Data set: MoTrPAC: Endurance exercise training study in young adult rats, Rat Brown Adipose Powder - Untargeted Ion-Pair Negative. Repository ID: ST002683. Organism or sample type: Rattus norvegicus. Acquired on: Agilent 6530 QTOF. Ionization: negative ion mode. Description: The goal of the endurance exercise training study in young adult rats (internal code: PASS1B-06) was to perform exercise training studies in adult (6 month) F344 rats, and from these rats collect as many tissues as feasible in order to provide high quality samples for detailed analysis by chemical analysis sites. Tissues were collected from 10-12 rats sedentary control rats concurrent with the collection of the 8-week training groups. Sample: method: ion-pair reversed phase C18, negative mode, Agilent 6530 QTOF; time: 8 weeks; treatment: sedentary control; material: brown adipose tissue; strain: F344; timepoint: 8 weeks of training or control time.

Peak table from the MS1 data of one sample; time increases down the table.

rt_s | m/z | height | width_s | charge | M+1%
95 | 464.097 | 5.1e3 | 7 | - | -
96 | 222.015 | 6.0e3 | 13 | - | -
96 | 605.116 | 4.1e3 | 8 | - | -
96 | 460.002 | 3.5e3 | 9 | - | -
96 | 627.098 | 3.5e3 | 8 | - | -
96 | 318.985 | 3.1e3 | 11 | - | -
97 | 281.031 | 5.6e3 | 8 | - | -
97 | 466.014 | 3.9e3 | 9 | - | -
97 | 239.938 | 3.5e3 | 6 | - | -
97 | 607.032 | 3.5e3 | 5 | 1 | 19
98 | 444.032 | 5.8e3 | 8 | - | -
98 | 378.999 | 4.4e3 | 8 | - | -
98 | 383.098 | 4.2e3 | 8 | - | -
98 | 337.956 | 3.7e3 | 11 | - | -
98 | 255.953 | 3.5e3 | 11 | - | -
98 | 298.002 | 3.3e3 | 19 | - | -
98 | 422.969 | 2.9e3 | 7 | - | -
98 | 623.001 | 2.9e3 | 8 | - | -
98 | 542.001 | 2.4e3 | 9 | - | -
98 | 461.002 | 2.4e3 | 10 | - | -
99 | 400.981 | 6.1e3 | 10 | - | -
99 | 333.121 | 2.5e3 | 8 | - | -
99 | 481.985 | 2.5e3 | 10 | - | -
99 | 495.945 | 2.3e3 | 15 | - | -
100 | 319.983 | 8.7e3 | 11 | - | -
100 | 401.986 | 4.5e3 | 15 | - | -
100 | 419.958 | 2.9e3 | 10 | - | -
101 | 477.972 | 2.9e3 | 14 | - | -
102 | 269.010 | 3.4e3 | 9 | - | -
102 | 245.031 | 3.0e3 | 6 | - | -
103 | 286.982 | 2.4e3 | 11 | - | -
104 | 195.998 | 4.3e3 | 9 | - | -
104 | 193.023 | 3.9e3 | 8 | - | -
104 | 308.965 | 2.8e3 | 9 | - | -
104 | 390.970 | 2.3e3 | 10 | - | -
105 | 282.053 | 5.5e3 | 5 | - | -
106 | 328.107 | 3.0e3 | 9 | - | -
106 | 393.049 | 2.7e3 | 10 | - | -
106 | 641.072 | 2.6e3 | 8 | - | -
106 | 506.005 | 2.5e3 | 12 | - | -
106 | 534.979 | 2.4e3 | 6 | - | -
106 | 663.978 | 2.3e3 | 6 | - | -
107 | 481.994 | 4.5e3 | 11 | - | -
107 | 311.046 | 3.7e3 | 10 | - | -
107 | 263.985 | 3.2e3 | 10 | - | -
107 | 287.962 | 2.9e3 | 8 | - | -
107 | 469.030 | 2.6e3 | 25 | - | -
107 | 409.013 | 2.4e3 | 8 | - | -
107 | 573.019 | 2.4e3 | 9 | - | -
107 | 211.002 | 2.4e3 | 12 | - | -
108 | 375.135 | 9.3e3 | 8 | 1 | 25
108 | 488.012 | 8.4e3 | 9 | 1 | 22
108 | 324.006 | 5.7e3 | 10 | 1 | 22
108 | 312.050 | 5.3e3 | 9 | - | -
108 | 394.053 | 5.2e3 | 10 | - | -
108 | 495.039 | 4.9e3 | 7 | - | -
108 | 233.022 | 4.9e3 | 8 | - | -
108 | 413.035 | 3.6e3 | 5 | - | -
108 | 483.989 | 3.2e3 | 27 | - | -
108 | 415.033 | 3.2e3 | 8 | - | -
108 | 408.006 | 3.2e3 | 12 | - | -
108 | 286.105 | 3.0e3 | 13 | - | -
108 | 324.094 | 2.7e3 | 6 | - | -
108 | 581.976 | 2.7e3 | 11 | - | -
108 | 728.001 | 2.6e3 | 14 | 1 | 51
108 | 566.094 | 2.5e3 | 7 | - | -
108 | 482.080 | 2.5e3 | 6 | - | -
109 | 477.066 | 9.2e3 | 7 | - | -
109 | 395.063 | 8.6e3 | 8 | - | -
109 | 406.009 | 6.6e3 | 9 | - | -
109 | 559.069 | 5.7e3 | 8 | 1 | 27
109 | 563.998 | 5.0e3 | 11 | 1 | 44
109 | 570.015 | 4.7e3 | 9 | 1 | 56
109 | 577.041 | 4.3e3 | 8 | 1 | 41
109 | 646.001 | 4.2e3 | 10 | - | -
109 | 476.058 | 3.5e3 | 8 | - | -
109 | 401.080 | 3.4e3 | 7 | - | -
109 | 497.036 | 3.3e3 | 8 | - | -
109 | 484.091 | 3.2e3 | 5 | - | -
109 | 61.989 | 3.2e3 | 25 | - | -
109 | 491.018 | 3.1e3 | 8 | - | -
109 | 483.083 | 2.8e3 | 7 | - | -
109 | 568.016 | 2.4e3 | 8 | - | -
110 | 470.039 | 9.7e3 | 10 | 1 | 19
110 | 552.042 | 5.8e3 | 9 | 1 | 48
110 | 464.021 | 5.0e3 | 14 | - | -
110 | 546.023 | 3.8e3 | 15 | - | -
110 | 206.010 | 3.2e3 | 21 | - | -
110 | 628.029 | 3.1e3 | 12 | - | -
110 | 659.044 | 2.9e3 | 7 | 1 | 39
110 | 295.040 | 2.8e3 | 7 | - | -
110 | 523.981 | 2.4e3 | 11 | - | -
111 | 647.997 | 3.2e3 | 13 | - | -
111 | 307.036 | 2.9e3 | 8 | - | -
111 | 652.018 | 2.4e3 | 7 | - | -
111 | 512.025 | 2.4e3 | 9 | - | -
111 | 634.046 | 2.4e3 | 11 | - | -
113 | 143.992 | 4.4e3 | 21 | - | -
113 | 305.024 | 4.1e3 | 20 | - | -
113 | 146.966 | 3.4e3 | 22 | - | -
113 | 587.002 | 2.3e3 | 18 | - | -
114 | 516.955 | 4.3e3 | 19 | - | -
114 | 703.005 | 2.7e3 | 18 | - | -
115 | 456.997 | 1.1e4 | 15 | 1 | 16
115 | 398.983 | 1.1e4 | 23 | - | -
115 | 478.987 | 3.7e3 | 7 | - | -
115 | 714.959 | 3.3e3 | 19 | - | -
115 | 598.957 | 3.1e3 | 20 | - | -
115 | 340.995 | 2.8e3 | 19 | - | -
115 | 614.988 | 2.7e3 | 9 | - | -
115 | 314.874 | 2.6e3 | 16 | - | -
115 | 644.986 | 2.4e3 | 14 | - | -
115 | 374.927 | 2.4e3 | 21 | - | -
116 | 480.986 | 1.2e4 | 19 | - | -
116 | 556.972 | 1.1e4 | 17 | 1 | 27
116 | 316.980 | 7.8e3 | 29 | - | -
116 | 621.002 | 5.7e3 | 16 | - | -
116 | 387.028 | 4.3e3 | 26 | - | -
116 | 714.950 | 3.9e3 | 11 | - | -
116 | 576.943 | 3.9e3 | 24 | 1 | 57
116 | 532.926 | 3.6e3 | 19 | - | -
116 | 632.957 | 3.5e3 | 18 | - | -
116 | 232.870 | 3.4e3 | 16 | - | -
116 | 318.977 | 3.3e3 | 27 | - | -
116 | 796.962 | 3.2e3 | 13 | - | -
116 | 560.993 | 3.0e3 | 12 | - | -
116 | 450.923 | 2.6e3 | 18 | - | -
116 | 368.920 | 2.4e3 | 23 | - | -
116 | 652.927 | 2.3e3 | 12 | - | -
117 | 539.001 | 9.5e3 | 15 | 1 | 19
117 | 562.988 | 5.5e3 | 21 | - | -
117 | 476.966 | 5.0e3 | 19 | - | -
117 | 720.976 | 3.5e3 | 17 | - | -
117 | 559.973 | 2.7e3 | 28 | - | -
117 | 674.939 | 2.5e3 | 15 | - | -
117 | 616.930 | 2.5e3 | 18 | - | -
117 | 690.919 | 2.4e3 | 16 | - | -
117 | 578.958 | 2.4e3 | 11 | - | -
117 | 594.940 | 2.3e3 | 12 | - | -
118 | 638.975 | 7.8e3 | 17 | 1 | 27
118 | 545.017 | 6.4e3 | 17 | - | -
118 | 498.981 | 5.2e3 | 17 | - | -
118 | 614.926 | 3.4e3 | 15 | - | -
118 | 252.969 | 3.1e3 | 13 | - | -
118 | 732.934 | 2.6e3 | 20 | - | -
118 | 396.876 | 2.4e3 | 15 | - | -
118 | 672.937 | 2.3e3 | 10 | - | -
119 | 392.966 | 7.3e3 | 26 | - | -
119 | 592.939 | 4.2e3 | 16 | - | -
119 | 334.975 | 3.6e3 | 16 | - | -
119 | 514.954 | 2.6e3 | 18 | - | -
119 | 590.940 | 2.6e3 | 12 | - | -
119 | 518.952 | 2.5e3 | 21 | - | -
119 | 756.939 | 2.3e3 | 13 | - | -
119 | 634.953 | 2.3e3 | 19 | - | -
120 | 574.952 | 5.3e3 | 20 | - | -
120 | 558.969 | 4.9e3 | 19 | - | -
120 | 572.966 | 4.7e3 | 11 | - | -
120 | 293.021 | 4.6e3 | 11 | - | -
120 | 434.952 | 4.4e3 | 18 | - | -
120 | 656.955 | 3.9e3 | 20 | - | -
120 | 564.985 | 2.9e3 | 14 | - | -
120 | 300.012 | 2.7e3 | 12 | - | -
120 | 554.985 | 2.7e3 | 18 | - | -
120 | 410.953 | 2.5e3 | 5 | - | -
120 | 533.013 | 2.4e3 | 13 | - | -
121 | 474.969 | 1.1e4 | 20 | 1 | 16
121 | 135.032 | 1.1e4 | 12 | - | -
121 | 250.973 | 6.7e3 | 11 | - | -
121 | 332.976 | 5.6e3 | 11 | - | -
121 | 482.983 | 5.0e3 | 15 | 1 | 32
121 | 479.001 | 4.4e3 | 12 | - | -
121 | 492.956 | 4.2e3 | 12 | - | -
121 | 378.906 | 3.9e3 | 15 | - | -
121 | 422.999 | 3.3e3 | 23 | - | -
121 | 658.947 | 3.0e3 | 19 | - | -
121 | 627.018 | 2.8e3 | 19 | - | -
121 | 403.020 | 2.7e3 | 9 | - | -
121 | 399.985 | 2.6e3 | 16 | - | -
121 | 494.950 | 2.4e3 | 6 | - | -
122 | 490.966 | 4.9e3 | 12 | 1 | 35
122 | 496.975 | 4.3e3 | 11 | - | -
122 | 505.001 | 3.5e3 | 17 | - | -
122 | 296.901 | 3.4e3 | 18 | - | -
122 | 408.963 | 3.1e3 | 11 | - | -
122 | 293.050 | 3.1e3 | 11 | - | -
122 | 394.963 | 3.1e3 | 19 | - | -
122 | 223.021 | 2.9e3 | 27 | - | -
122 | 550.891 | 2.6e3 | 19 | - | -
122 | 554.878 | 2.5e3 | 15 | - | -
122 | 578.967 | 2.4e3 | 6 | - | -
122 | 511.949 | 2.4e3 | 14 | - | -
123 | 397.005 | 9.9e3 | 12 | - | -
123 | 414.977 | 5.8e3 | 12 | 1 | 30
123 | 321.020 | 5.0e3 | 10 | - | -
123 | 510.937 | 4.2e3 | 16 | - | -
123 | 315.003 | 4.1e3 | 11 | - | -
123 | 580.983 | 3.5e3 | 18 | - | -
123 | 233.000 | 3.3e3 | 12 | - | -
123 | 508.939 | 2.6e3 | 12 | - | -
123 | 220.010 | 2.4e3 | 12 | - | -
124 | 274.950 | 2.3e3 | 10 | - | -
126 | 460.012 | 2.6e3 | 10 | - | -
126 | 430.971 | 2.6e3 | 4 | - | -
126 | 512.932 | 2.4e3 | 4 | - | -
127 | 420.059 | 5.3e3 | 8 | - | -
128 | 1062.020 | 8.0e3 | 3 | - | -
128 | 338.056 | 7.9e3 | 11 | 1 | 18
128 | 1079.942 | 6.1e3 | 4 | - | -
128 | 955.971 | 5.8e3 | 3 | - | -
128 | 1072.030 | 5.4e3 | 5 | - | -
128 | 1035.937 | 5.1e3 | 4 | - | -
128 | 442.043 | 2.8e3 | 8 | - | -
128 | 438.030 | 2.8e3 | 12 | - | -
129 | 262.069 | 5.1e3 | 11 | - | -
129 | 509.105 | 2.6e3 | 8 | - | -
130 | 491.132 | 4.9e3 | 10 | - | -
130 | 356.029 | 3.9e3 | 10 | - | -
130 | 497.152 | 2.5e3 | 10 | - | -
130 | 371.083 | 2.3e3 | 22 | - | -
131 | 409.129 | 6.6e3 | 9 | 1 | 24
131 | 354.082 | 5.0e3 | 12 | - | -
131 | 500.170 | 2.7e3 | 4 | - | -
131 | 405.104 | 2.6e3 | 7 | - | -
131 | 580.170 | 2.4e3 | 5 | - | -
132 | 383.125 | 7.1e3 | 7 | - | -
132 | 486.221 | 6.6e3 | 6 | 1 | 22
132 | 480.203 | 6.2e3 | 7 | 1 | 38
132 | 530.189 | 5.2e3 | 8 | - | -
132 | 189.097 | 4.4e3 | 9 | - | -
132 | 339.164 | 3.8e3 | 8 | - | -
132 | 536.205 | 3.3e3 | 5 | - | -
132 | 633.278 | 2.9e3 | 5 | - | -
132 | 683.267 | 2.7e3 | 5 | - | -
132 | 473.063 | 2.7e3 | 10 | - | -
132 | 639.299 | 2.7e3 | 5 | - | -
132 | 551.137 | 2.6e3 | 7 | - | -
132 | 618.219 | 2.5e3 | 4 | - | -
133 | 325.042 | 8.1e3 | 9 | - | -
133 | 304.102 | 8.1e3 | 9 | - | -
133 | 289.184 | 6.4e3 | 7 | - | -
133 | 518.246 | 5.2e3 | 7 | - | -
133 | 415.147 | 4.6e3 | 9 | 1 | 32
133 | 417.064 | 4.3e3 | 6 | - | -
133 | 562.205 | 4.0e3 | 8 | - | -
133 | 498.175 | 3.4e3 | 6 | - | -
133 | 568.224 | 3.4e3 | 8 | - | -
133 | 427.102 | 3.4e3 | 9 | - | -
133 | 507.160 | 3.3e3 | 7 | - | -
133 | 469.136 | 2.7e3 | 8 | - | -
133 | 418.150 | 2.6e3 | 8 | - | -
133 | 310.121 | 2.5e3 | 7 | - | -
133 | 519.120 | 2.5e3 | 7 | - | -
133 | 448.192 | 2.4e3 | 5 | - | -
134 | 250.952 | 4.3e3 | 10 | - | -
134 | 457.180 | 3.4e3 | 8 | - | -
134 | 398.062 | 3.3e3 | 9 | - | -
134 | 451.164 | 2.5e3 | 9 | - | -
135 | 380.090 | 3.7e3 | 11 | - | -
135 | 480.065 | 3.6e3 | 8 | - | -
135 | 290.944 | 2.6e3 | 11 | - | -
135 | 108.021 | 2.4e3 | 11 | - | -
136 | 326.989 | 4.1e3 | 15 | - | -
136 | 236.003 | 4.1e3 | 14 | - | -
136 | 424.136 | 3.3e3 | 5 | - | -
136 | 462.093 | 2.9e3 | 11 | - | -
137 | 539.006 | 2.7e3 | 7 | - | -
137 | 395.096 | 2.5e3 | 6 | - | -
138 | 374.998 | 5.0e3 | 5 | - | -
138 | 456.998 | 3.6e3 | 6 | - | -
138 | 407.068 | 2.7e3 | 16 | - | -
138 | 494.072 | 2.5e3 | 4 | - | -
139 | 370.080 | 1.2e4 | 24 | - | -
139 | 458.103 | 3.6e3 | 11 | - | -
139 | 611.178 | 2.6e3 | 10 | - | -
139 | 360.007 | 2.5e3 | 15 | - | -
139 | 616.093 | 2.3e3 | 6 | - | -
139 | 143.992 | 2.3e3 | 5 | - | -
140 | 523.157 | 8.3e3 | 11 | 1 | 25
140 | 452.083 | 8.3e3 | 20 | - | -
140 | 376.099 | 5.8e3 | 25 | - | -
140 | 546.041 | 4.3e3 | 15 | 1 | 40
140 | 499.070 | 4.1e3 | 11 | - | -
140 | 478.142 | 3.7e3 | 12 | - | -
140 | 390.050 | 2.9e3 | 23 | - | -
141 | 529.177 | 4.9e3 | 20 | - | -
141 | 617.115 | 4.3e3 | 11 | - | -
141 | 453.194 | 4.1e3 | 11 | - | -
141 | 623.134 | 4.1e3 | 13 | - | -
141 | 543.126 | 3.1e3 | 19 | - | -
141 | 402.159 | 3.0e3 | 12 | - | -
141 | 759.259 | 2.6e3 | 6 | - | -
141 | 682.257 | 2.5e3 | 9 | - | -
141 | 670.117 | 2.3e3 | 9 | - | -
142 | 447.172 | 1.0e4 | 10 | - | -
142 | 459.126 | 9.4e3 | 10 | 1 | 29
142 | 594.230 | 8.3e3 | 9 | 1 | 27
142 | 595.339 | 7.5e3 | 6 | - | -
142 | 423.083 | 7.1e3 | 9 | - | -
142 | 383.143 | 5.7e3 | 8 | - | -
142 | 524.266 | 5.2e3 | 8 | - | -
142 | 754.348 | 4.6e3 | 6 | - | -
142 | 594.135 | 4.5e3 | 8 | - | -
142 | 308.046 | 4.1e3 | 14 | - | -
142 | 765.280 | 3.9e3 | 7 | - | -
142 | 606.183 | 3.7e3 | 7 | - | -
142 | 747.307 | 3.7e3 | 7 | - | -
142 | 456.212 | 3.7e3 | 6 | - | -
142 | 676.234 | 3.4e3 | 13 | - | -
142 | 535.110 | 3.4e3 | 12 | - | -
142 | 696.277 | 3.1e3 | 7 | - | -
142 | 824.399 | 3.1e3 | 4 | - | -
142 | 836.354 | 3.0e3 | 6 | - | -
142 | 547.149 | 3.0e3 | 12 | - | -
142 | 432.072 | 2.4e3 | 9 | - | -
142 | 767.277 | 2.4e3 | 6 | 1 | 59
142 | 720.265 | 2.4e3 | 6 | - | -
143 | 442.262 | 1.2e4 | 6 | - | -
143 | 583.300 | 1.2e4 | 6 | 1 | 27
143 | 448.196 | 1.1e4 | 6 | 1 | 28
143 | 530.199 | 9.7e3 | 8 | 1 | 29
143 | 601.272 | 8.8e3 | 6 | 1 | 34
143 | 388.052 | 8.0e3 | 22 | - | -
143 | 665.304 | 7.6e3 | 8 | 1 | 29
143 | 612.202 | 7.5e3 | 8 | 1 | 35
143 | 136.108 | 7.4e3 | 8 | - | -
143 | 417.065 | 7.0e3 | 9 | 1 | 41
143 | 100.934 | 6.9e3 | 18 | - | -
143 | 607.293 | 6.8e3 | 6 | 1 | 40
143 | 536.220 | 6.4e3 | 8 | 1 | 30
143 | 561.170 | 6.4e3 | 8 | 1 | 29
143 | 742.397 | 6.2e3 | 6 | 1 | 36
143 | 215.065 | 6.2e3 | 8 | - | -
143 | 671.323 | 6.0e3 | 8 | - | -
143 | 570.144 | 5.8e3 | 8 | - | -
143 | 736.377 | 5.8e3 | 6 | - | -
143 | 588.114 | 5.3e3 | 7 | 1 | 43
143 | 549.215 | 5.2e3 | 9 | - | -
143 | 683.276 | 5.1e3 | 7 | - | -
143 | 576.160 | 4.8e3 | 8 | - | -
143 | 465.145 | 4.8e3 | 9 | - | -
143 | 760.369 | 4.4e3 | 6 | - | -
143 | 435.038 | 4.2e3 | 8 | - | -
143 | 689.295 | 4.0e3 | 6 | - | -
143 | 694.207 | 3.9e3 | 9 | - | -
143 | 618.222 | 3.7e3 | 8 | - | -
143 | 288.181 | 3.6e3 | 5 | - | -
143 | 748.416 | 3.5e3 | 5 | - | -
143 | 517.139 | 3.5e3 | 12 | - | -
143 | 677.252 | 3.3e3 | 6 | - | -
143 | 567.191 | 3.2e3 | 7 | - | -
143 | 432.033 | 3.1e3 | 8 | - | -
143 | 588.212 | 3.0e3 | 9 | - | -
143 | 523.059 | 3.0e3 | 9 | - | -
143 | 295.204 | 3.0e3 | 7 | - | -
143 | 558.163 | 2.9e3 | 6 | - | -
143 | 368.078 | 2.9e3 | 10 | - | -
143 | 771.300 | 2.8e3 | 6 | - | -
143 | 895.473 | 2.8e3 | 5 | - | -
143 | 723.218 | 2.8e3 | 7 | - | -
143 | 606.275 | 2.7e3 | 8 | - | -
143 | 613.312 | 2.6e3 | 4 | - | -
143 | 310.150 | 2.5e3 | 9 | - | -
143 | 907.425 | 2.5e3 | 4 | - | -
143 | 448.280 | 2.4e3 | 6 | - | -
143 | 685.274 | 2.4e3 | 6 | - | -
143 | 528.197 | 2.3e3 | 6 | - | -
143 | 605.286 | 2.3e3 | 4 | - | -
143 | 460.234 | 2.3e3 | 4 | - | -
143 | 277.084 | 2.3e3 | 9 | - | -
143 | 437.033 | 2.3e3 | 8 | - | -
144 | 377.123 | 1.2e4 | 8 | 1 | 21
144 | 124.008 | 8.0e3 | 12 | - | -
144 | 454.216 | 7.5e3 | 6 | - | -
144 | 600.250 | 6.1e3 | 9 | - | -
144 | 371.189 | 5.0e3 | 9 | - | -
144 | 110.025 | 4.3e3 | 12 | - | -
144 | 430.078 | 3.9e3 | 13 | - | -
144 | 303.043 | 3.6e3 | 9 | - | -
144 | 688.186 | 3.5e3 | 9 | 1 | 48
144 | 741.191 | 3.3e3 | 7 | 1 | 57
144 | 677.343 | 3.2e3 | 6 | - | -
144 | 303.944 | 3.1e3 | 13 | - | -
144 | 714.246 | 3.0e3 | 5 | - | -
144 | 818.381 | 2.9e3 | 6 | - | -
144 | 429.102 | 2.9e3 | 11 | - | -
144 | 375.119 | 2.7e3 | 7 | - | -
144 | 702.293 | 2.7e3 | 8 | - | -
144 | 487.090 | 2.5e3 | 12 | - | -
144 | 490.098 | 2.5e3 | 10 | - | -
144 | 842.372 | 2.5e3 | 5 | - | -
144 | 700.226 | 2.4e3 | 7 | - | -
144 | 918.358 | 2.3e3 | 5 | - | -
145 | 115.921 | 6.4e3 | 11 | - | -
145 | 270.006 | 6.0e3 | 10 | - | -
145 | 218.111 | 5.0e3 | 12 | - | -
145 | 118.929 | 4.8e3 | 14 | - | -
145 | 246.029 | 4.0e3 | 12 | - | -
145 | 461.123 | 3.4e3 | 10 | - | -
145 | 625.201 | 3.1e3 | 12 | - | -
